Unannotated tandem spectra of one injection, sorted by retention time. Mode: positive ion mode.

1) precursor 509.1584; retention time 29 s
(136.0622 0.24) (177.0545 0.20) (251.0695 0.32) (252.0707 0.05) (268.1050 0.10) (269.0801 0.06) (281.0795 1.00) (282.0794 0.09)
(289.0902 0.07) (299.0927 0.20)

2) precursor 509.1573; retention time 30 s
(136.0607 0.16) (177.0529 0.25) (229.0858 0.08) (251.0689 0.50) (252.0719 0.08) (260.1006 0.06) (268.1054 0.17) (269.0800 0.18)
(281.0801 1.00) (282.0799 0.19) (289.0858 0.09) (299.0887 0.17) (311.1159 0.04)

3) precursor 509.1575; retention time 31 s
(136.0613 0.26) (177.0552 0.27) (229.0851 0.08) (251.0686 0.65) (252.0737 0.07) (259.0944 0.08) (260.1017 0.06) (268.1042 0.25)
(269.0763 0.10) (281.0787 1.00) (282.0824 0.21) (289.0893 0.21) (299.0911 0.22) (300.0968 0.07)

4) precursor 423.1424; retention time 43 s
(120.0799 0.47) (145.0546 0.12) (149.0593 0.18) (166.0858 1.00) (171.0118 0.28) (172.0404 0.47) (177.0560 0.22) (214.0569 0.16)
(244.0675 0.15) (245.1063 0.18) (259.0965 0.67) (260.0576 0.33) (421.1574 0.18) (423.1465 0.92)

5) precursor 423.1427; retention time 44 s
(105.0336 0.18) (120.0797 0.67) (160.0746 0.23) (166.0859 0.74) (171.0126 0.47) (172.0437 0.75) (173.0453 0.17) (177.0527 0.26)
(229.0886 0.14) (259.0961 0.50) (260.0553 0.27) (261.0600 0.17) (421.1590 0.15) (423.1418 1.00)

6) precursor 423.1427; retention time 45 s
(120.0803 0.78) (150.0927 0.19) (166.0871 1.00) (171.0101 0.16) (172.0436 0.10) (177.0559 0.21) (229.0476 0.11) (243.0570 0.10)
(244.0647 0.10) (259.0945 0.54) (261.1021 0.12) (421.1249 0.20) (421.1712 0.38) (423.1428 0.58)

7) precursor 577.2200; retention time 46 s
(177.0531 0.05) (205.0991 0.06) (229.0847 0.07) (243.1732 0.05) (244.1707 0.06) (259.0417 0.09) (259.0950 0.15) (261.0550 0.18)
(289.0893 0.06) (337.0549 0.16) (338.0565 0.05) (346.2376 0.07) (349.1417 1.00) (350.1502 0.20)

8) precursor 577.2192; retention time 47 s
(146.0562 0.04) (229.0821 0.05) (244.1761 0.05) (259.0406 0.07) (259.0986 0.09) (261.0596 0.10) (289.0886 0.04) (337.0519 0.18)
(345.2427 0.05) (346.2444 0.07) (349.1419 1.00) (350.1454 0.22)

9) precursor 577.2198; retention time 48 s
(125.0565 0.05) (177.0561 0.06) (188.0673 0.04) (244.1726 0.05) (259.0405 0.17) (259.0965 0.07) (260.0521 0.05) (261.0527 0.12)
(337.0501 0.10) (338.0514 0.04) (345.2320 0.04) (346.2369 0.04) (349.1413 1.00) (350.1412 0.15)

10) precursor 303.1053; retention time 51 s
(105.0338 0.15) (121.0633 0.17) (136.0720 0.17) (159.0426 0.16) (182.0837 0.25) (210.0521 0.15) (229.0503 0.21) (259.0734 0.21)
(259.0979 0.38) (272.0682 0.22) (285.0403 0.20) (290.0832 0.23) (301.1245 0.58) (303.1049 1.00)

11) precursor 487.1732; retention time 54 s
(189.0547 0.05) (217.0499 0.04) (227.0697 0.06) (229.0514 0.10) (229.0851 0.22) (243.1028 0.05) (259.0970 1.00) (260.0988 0.19)

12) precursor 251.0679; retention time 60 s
(85.0274 0.04) (105.0331 0.17) (116.0652 0.03) (129.0200 0.04) (136.0620 0.12) (147.0432 0.03) (163.1023 0.03) (167.0737 0.04)
(175.0250 0.04) (195.0656 0.04) (207.0233 0.03) (232.0510 0.04) (239.0854 0.04) (251.0679 1.00)

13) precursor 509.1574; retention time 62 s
(177.0524 0.07) (200.0942 0.09) (229.0863 0.08) (251.0691 0.44) (252.0711 0.10) (269.0798 0.07) (281.0796 1.00) (282.0860 0.18)
(299.0898 0.10) (300.0895 0.04)

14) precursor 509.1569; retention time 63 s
(200.0907 0.08) (251.0682 0.50) (252.0719 0.07) (269.0785 0.07) (281.0788 1.00) (282.0821 0.16) (289.0902 0.05) (299.0899 0.20)

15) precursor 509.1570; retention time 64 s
(177.0567 0.04) (200.0916 0.06) (229.0866 0.04) (251.0693 0.55) (252.0711 0.10) (269.0793 0.12) (281.0788 1.00) (282.0819 0.17)
(289.0876 0.05) (299.0883 0.25) (300.0880 0.05)

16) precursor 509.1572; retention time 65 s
(177.0559 0.05) (200.0920 0.05) (242.0985 0.06) (251.0683 0.52) (252.0709 0.10) (260.1009 0.04) (269.0809 0.06) (281.0798 1.00)
(282.0822 0.21) (289.0901 0.04) (299.0881 0.21)

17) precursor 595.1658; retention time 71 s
(188.0695 0.45) (205.0970 0.58) (265.1579 0.48) (295.0584 0.64) (307.0612 0.65) (308.0648 0.47) (325.0721 0.75) (337.0659 0.85)
(409.0971 0.51) (457.1137 0.89) (511.1310 0.37) (559.1464 0.40) (577.1560 1.00) (595.1718 0.74)

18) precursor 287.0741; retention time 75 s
(116.0727 0.04) (153.0129 0.04) (213.0361 0.06) (215.0517 0.03) (227.0546 0.06) (229.0867 0.11) (242.1147 0.03) (243.0499 0.06)
(251.1305 0.03) (256.1708 0.03) (265.0619 0.03) (267.0041 0.03) (269.0630 0.06) (287.0742 1.00)

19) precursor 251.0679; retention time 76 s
(85.0299 0.13) (105.0335 0.18) (117.0581 0.15) (130.0536 0.12) (131.0317 0.12) (132.0798 0.17) (145.0479 0.11) (147.0450 0.12)
(163.0409 0.25) (195.0676 0.15) (234.1052 0.16) (241.0684 0.11) (246.0597 0.12) (251.0699 1.00)

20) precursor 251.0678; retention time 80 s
(86.0952 0.20) (91.0534 0.28) (111.0066 0.16) (124.0408 0.17) (130.0603 0.16) (131.0442 0.14) (138.0342 0.13) (147.0439 0.33)
(148.0518 0.16) (186.0528 0.22) (195.0652 0.18) (204.0661 0.29) (208.0943 0.20) (251.0707 1.00)

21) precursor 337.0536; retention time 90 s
(83.0863 0.04) (85.0309 0.03) (121.0683 0.04) (145.0291 0.06) (147.0445 0.03) (156.1392 0.03) (174.1508 0.04) (176.0715 0.46)
(177.0572 0.09) (188.0709 0.07) (279.1954 0.04) (320.0746 0.03) (335.1193 0.05) (337.0532 1.00)

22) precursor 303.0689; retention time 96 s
(84.0792 0.13) (86.0944 0.10) (105.0679 0.11) (109.0318 0.18) (119.0822 0.08) (127.0382 0.25) (144.1201 0.09) (157.0456 0.08)
(177.0574 0.08) (227.0663 0.08) (231.0518 0.16) (285.0581 0.90) (286.0520 0.13) (303.0684 1.00)

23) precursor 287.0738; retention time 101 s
(157.1332 0.10) (185.1318 0.05) (186.1123 0.04) (211.0788 0.04) (213.0633 0.03) (229.0867 0.13) (231.0483 0.03) (239.1169 0.04)
(267.0149 0.04) (269.0921 0.03) (271.1203 0.03) (272.1279 0.03) (274.0420 0.05) (287.0740 1.00)

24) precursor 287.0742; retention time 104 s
(141.0733 0.02) (158.1152 0.02) (186.1105 0.05) (228.0294 0.02) (229.0880 0.12) (243.1528 0.02) (256.0294 0.02) (266.0914 0.02)
(268.1320 0.02) (270.1363 0.02) (271.0708 0.02) (272.1263 0.02) (274.0379 0.08) (287.0739 1.00)

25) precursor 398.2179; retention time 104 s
(98.0942 0.05) (112.0758 0.06) (130.0853 0.21) (134.0605 0.07) (145.0278 0.09) (149.0580 0.05) (158.1184 0.50) (159.1215 0.05)
(174.0756 1.00) (177.0549 0.44) (201.1628 0.05) (217.1565 0.04) (396.2095 0.04) (398.2201 0.60)

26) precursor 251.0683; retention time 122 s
(99.0422 0.17) (112.0839 0.11) (127.0399 0.18) (129.0724 0.10) (133.0762 0.11) (158.1084 0.15) (161.1320 0.10) (175.1478 0.12)
(186.1002 0.10) (190.0992 0.17) (191.1448 0.11) (207.1411 0.10) (214.0387 0.10) (251.0695 1.00)

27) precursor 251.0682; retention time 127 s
(81.0288 0.14) (86.0309 0.23) (87.0084 0.18) (105.0532 0.15) (105.0716 0.18) (129.0701 0.13) (149.0981 0.14) (155.0786 0.18)
(187.1022 0.13) (191.1100 0.15) (221.0766 0.19) (233.0737 0.13) (239.0958 0.14) (251.0673 1.00)

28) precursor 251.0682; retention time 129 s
(86.0307 0.21) (109.0644 0.20) (115.0555 0.30) (146.0594 0.21) (148.0585 0.19) (156.0865 0.19) (159.0119 0.21) (159.0802 0.26)
(160.0714 0.21) (173.0597 0.19) (173.0907 0.23) (194.0762 0.19) (224.0674 0.21) (251.0667 1.00)

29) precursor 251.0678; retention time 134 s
(81.0694 0.86) (87.0071 1.00) (99.0442 0.95) (120.0615 0.48) (127.0378 0.61) (129.0210 0.48) (153.0398 0.52) (172.0385 0.53)
(177.0905 0.55) (181.1335 0.55) (189.1749 0.51) (196.0904 0.60) (232.0632 0.70) (243.1521 0.68)

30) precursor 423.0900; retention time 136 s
(139.1121 0.09) (142.0842 0.05) (157.1216 0.03) (162.0548 0.73) (163.0575 0.07) (175.0345 0.04) (176.0714 0.22) (202.1055 0.10)
(231.1580 0.07) (337.0900 0.04) (379.0985 0.21) (380.1002 0.04) (421.1221 0.04) (423.0923 1.00)

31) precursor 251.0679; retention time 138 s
(81.0330 0.33) (83.0493 0.19) (93.0690 0.26) (109.0648 0.29) (109.0977 0.20) (127.0359 0.24) (130.0345 0.19) (141.0203 0.20)
(159.1220 0.18) (166.0930 0.19) (195.0693 0.27) (201.0074 0.25) (243.0919 0.19) (251.0672 1.00)

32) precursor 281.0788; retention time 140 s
(86.0957 0.21) (109.0300 0.13) (147.0798 0.13) (157.1037 0.12) (189.1292 0.13) (201.0872 0.18) (202.0937 0.13) (216.0692 0.20)
(217.0843 0.12) (234.0827 0.14) (234.1444 0.20) (237.0853 0.12) (245.2343 0.15) (281.0774 1.00)

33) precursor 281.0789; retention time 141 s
(87.0076 0.11) (101.0529 0.11) (124.0756 0.21) (135.1152 0.12) (160.0570 0.14) (175.0245 0.13) (187.0958 0.13) (189.1369 0.16)
(197.0335 0.13) (201.1694 0.11) (229.1066 0.12) (245.0800 0.13) (262.0758 0.12) (281.0802 1.00)

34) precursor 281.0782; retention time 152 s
(81.0695 0.11) (121.0298 0.14) (127.0561 0.09) (137.0623 0.09) (144.0828 0.20) (177.0384 0.10) (195.0810 0.10) (205.1274 0.10)
(207.0747 0.10) (214.9915 0.11) (223.1400 0.13) (245.0975 0.10) (271.0903 0.14) (281.0800 1.00)

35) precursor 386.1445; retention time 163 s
(120.0438 1.00) (121.0463 0.08) (134.0619 0.05) (138.0557 0.30) (207.0672 0.04) (264.0897 0.04) (282.0984 0.41) (327.1591 0.11)

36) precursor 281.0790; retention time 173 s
(86.0948 0.13) (98.9720 0.12) (121.0270 0.13) (139.0830 0.11) (159.0605 0.11) (181.0666 0.11) (201.0028 0.16) (203.1897 0.12)
(206.0605 0.17) (223.0794 0.13) (225.0813 0.12) (227.0717 0.13) (233.0805 0.11) (281.0773 1.00)

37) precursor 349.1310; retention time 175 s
(107.0905 0.03) (127.0011 0.04) (157.0998 0.03) (158.0517 0.03) (164.0677 0.04) (175.0364 0.03) (182.0778 0.08) (189.0497 0.03)
(236.0982 0.03) (245.1166 0.35) (246.1134 0.04) (330.2689 0.03) (347.0770 0.11) (349.1323 1.00)

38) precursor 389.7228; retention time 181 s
(86.0949 0.17) (119.0861 0.15) (127.0382 0.23) (161.0950 0.15) (177.0531 0.18) (207.0637 0.35) (310.1463 0.17) (332.8379 0.19)
(340.2043 0.38) (349.1491 0.51) (354.1986 0.32) (375.7277 0.49) (382.2099 0.15) (389.7190 1.00)

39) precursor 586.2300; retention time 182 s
(93.0744 0.15) (147.0470 0.19) (175.0387 0.33) (207.0619 0.33) (218.0855 0.14) (218.1166 0.34) (263.2370 0.14) (281.2503 0.23)
(327.1601 0.74) (328.1608 0.14) (380.1725 0.71) (381.1736 0.19) (583.2341 0.15) (586.2319 1.00)

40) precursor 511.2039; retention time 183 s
(173.0710 0.07) (177.0547 0.05) (191.0808 0.08) (251.0689 0.06) (281.0790 0.14) (307.1296 0.09) (389.1711 0.05) (451.1724 0.06)
(494.1775 1.00) (495.1802 0.30) (496.1838 0.06)

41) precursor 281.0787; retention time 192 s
(81.0689 0.09) (105.0321 0.13) (149.1351 0.15) (158.0685 0.09) (159.0842 0.17) (191.1411 0.09) (200.1266 0.09) (203.0770 0.10)
(206.0458 0.10) (216.0909 0.17) (257.1451 0.15) (275.0829 0.09) (279.1305 0.09) (281.0800 1.00)

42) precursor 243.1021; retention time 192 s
(83.0483 0.11) (101.0613 0.07) (115.0525 0.17) (117.0677 0.08) (131.0484 0.29) (145.0667 0.06) (159.0447 0.09) (173.0634 0.09)
(187.0397 0.25) (189.0535 0.86) (190.0593 0.11) (201.0535 0.27) (215.0735 0.09) (243.1029 1.00)

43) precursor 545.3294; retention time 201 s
(258.0507 0.04) (286.0459 0.05) (301.0715 0.29) (302.0725 0.02) (363.2509 0.05) (365.2649 0.08) (543.2413 0.05) (543.3146 0.49)
(545.3299 1.00)

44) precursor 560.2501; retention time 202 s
(121.0658 0.15) (145.0490 0.09) (147.0438 0.57) (152.1073 0.12) (175.0375 0.11) (207.0650 0.51) (257.0819 0.16) (273.1468 0.11)
(298.1434 1.00) (299.1467 0.25) (396.2000 0.13) (414.2148 0.15) (542.2417 0.47) (560.2508 0.55)

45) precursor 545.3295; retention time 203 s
(121.1040 0.04) (175.0400 0.04) (178.0467 0.08) (207.0647 0.22) (208.0672 0.04) (258.0554 0.05) (286.0499 0.05) (301.0713 0.08)
(363.2508 0.04) (365.2629 0.08) (369.1183 0.05) (543.2443 0.07) (543.3120 0.48) (545.3292 1.00)

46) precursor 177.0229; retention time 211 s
(78.0263 0.05) (89.0209 0.13) (89.0450 0.07) (103.0360 0.07) (107.0656 0.04) (117.0120 0.32) (121.0767 0.05) (134.0109 0.07)
(135.0956 0.10) (145.0014 0.54) (147.0163 0.06) (149.0331 0.22) (151.0613 0.08) (177.0247 1.00)

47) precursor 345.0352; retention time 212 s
(149.0348 0.03) (241.0058 0.03) (256.0251 0.04) (268.9962 0.03) (284.0167 0.07) (287.0035 0.18) (288.0066 0.06) (312.0067 0.39)
(313.0132 0.08) (314.9915 0.23) (315.9929 0.04) (330.0141 0.12) (331.0179 0.03) (345.0356 1.00)

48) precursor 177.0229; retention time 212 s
(89.0220 0.09) (117.0113 0.25) (118.0166 0.07) (121.0785 0.04) (133.0844 0.03) (134.0124 0.04) (145.0032 0.66) (146.0049 0.08)
(148.0151 0.03) (149.0314 0.13) (160.0948 0.03) (177.0223 1.00)

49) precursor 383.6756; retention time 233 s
(239.1214 0.02) (271.0978 0.02) (279.1408 0.02) (313.1413 0.06) (341.1736 0.02) (360.6714 0.04) (361.1707 0.03) (368.6726 0.09)
(369.1724 0.03) (369.6756 0.02) (370.1819 0.02) (374.6712 0.14) (375.1743 0.09) (383.6769 1.00)

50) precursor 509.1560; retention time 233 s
(127.0387 0.06) (137.0968 0.05) (165.0906 1.00) (166.0961 0.12) (251.0656 0.16) (252.0741 0.06) (269.0783 0.05) (281.0816 0.37)
(289.0528 0.07) (299.0904 0.11) (337.2378 0.05) (383.6740 0.07) (384.1797 0.08) (507.2175 0.09)

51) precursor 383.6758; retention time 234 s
(107.0480 0.02) (136.0750 0.02) (298.1410 0.01) (313.1387 0.04) (326.1637 0.02) (340.1609 0.02) (360.6697 0.03) (368.6701 0.07)
(369.1714 0.03) (369.6737 0.04) (374.6705 0.14) (375.1681 0.04) (375.6691 0.02) (383.6750 1.00)

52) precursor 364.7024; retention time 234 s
(86.0959 1.00) (87.0995 0.07) (136.0751 0.24) (138.1294 0.06) (167.0822 0.08) (185.0926 0.05) (195.1122 0.09) (224.1035 0.11)
(242.1189 0.08) (339.1641 0.10)

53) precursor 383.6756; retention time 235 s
(107.0467 0.02) (130.0673 0.01) (257.0825 0.01) (304.1316 0.03) (313.1454 0.05) (326.1665 0.02) (360.6723 0.04) (368.6697 0.04)
(369.1764 0.03) (369.6790 0.07) (374.6718 0.15) (375.1717 0.08) (375.6709 0.02) (383.6758 1.00)

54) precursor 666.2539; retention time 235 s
(119.0494 0.06) (121.0641 0.14) (147.0435 0.37) (152.1061 0.06) (175.0392 0.30) (177.0515 0.05) (207.0653 0.75) (208.0684 0.10)
(298.1439 1.00) (299.1461 0.21) (301.0705 0.09) (520.2173 0.10) (521.2201 0.06) (666.2547 0.20)

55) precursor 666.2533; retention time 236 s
(121.0653 0.27) (147.0436 0.30) (152.1061 0.09) (175.0388 0.29) (177.0544 0.31) (178.0853 0.08) (207.0660 1.00) (298.1431 0.89)
(299.1479 0.27) (301.0658 0.10) (328.1527 0.17) (376.1492 0.12) (520.2162 0.12) (666.2581 0.25)

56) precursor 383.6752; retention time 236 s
(130.0678 0.11) (145.0459 0.05) (170.0589 0.04) (201.0588 0.04) (229.0895 0.05) (257.0793 0.10) (271.0962 0.10) (280.1324 0.04)
(313.1417 0.15) (314.1439 0.06) (326.1641 0.04) (374.6762 0.12) (375.1663 0.06) (383.6759 1.00)

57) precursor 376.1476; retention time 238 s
(130.0638 0.16) (131.0657 0.03) (170.0602 0.03) (214.0784 0.02) (237.0992 0.03) (247.0905 0.03) (253.0870 0.02) (280.2623 0.03)
(317.0657 0.02) (318.0635 0.03) (360.0834 0.02) (362.1493 0.03) (365.1256 0.02) (376.1468 1.00)

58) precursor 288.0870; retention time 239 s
(146.0597 0.05) (171.0433 0.07) (175.0392 0.05) (213.0544 0.05) (227.0582 0.18) (229.0827 0.22) (230.0455 0.22) (242.0462 0.05)
(255.0528 0.36) (258.0361 0.27) (259.0419 0.05) (269.1106 0.05) (273.0633 0.47) (288.0881 1.00)

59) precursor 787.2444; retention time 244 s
(83.0485 0.05) (137.0604 0.06) (145.0282 0.18) (149.0609 0.05) (153.0179 0.07) (177.0551 1.00) (178.0575 0.12) (287.0882 0.05)
(303.0894 0.08) (305.1023 0.12) (323.1143 0.64) (324.1180 0.14) (784.4082 0.04)

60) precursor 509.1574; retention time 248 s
(91.0544 0.16) (123.1156 0.07) (139.1109 0.05) (165.0930 0.08) (251.0679 0.35) (252.0725 0.12) (266.1018 0.05) (269.0786 0.10)
(281.0791 1.00) (282.0820 0.22) (289.0555 0.06) (291.2687 0.06) (299.0909 0.18) (507.2232 0.23)

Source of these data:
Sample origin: Citrus sinensis
Acquired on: maXis 4G
Preparation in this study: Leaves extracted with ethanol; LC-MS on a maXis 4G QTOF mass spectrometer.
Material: leaf
Method: maXis 4G LC-MS
Extract: ethanol
Data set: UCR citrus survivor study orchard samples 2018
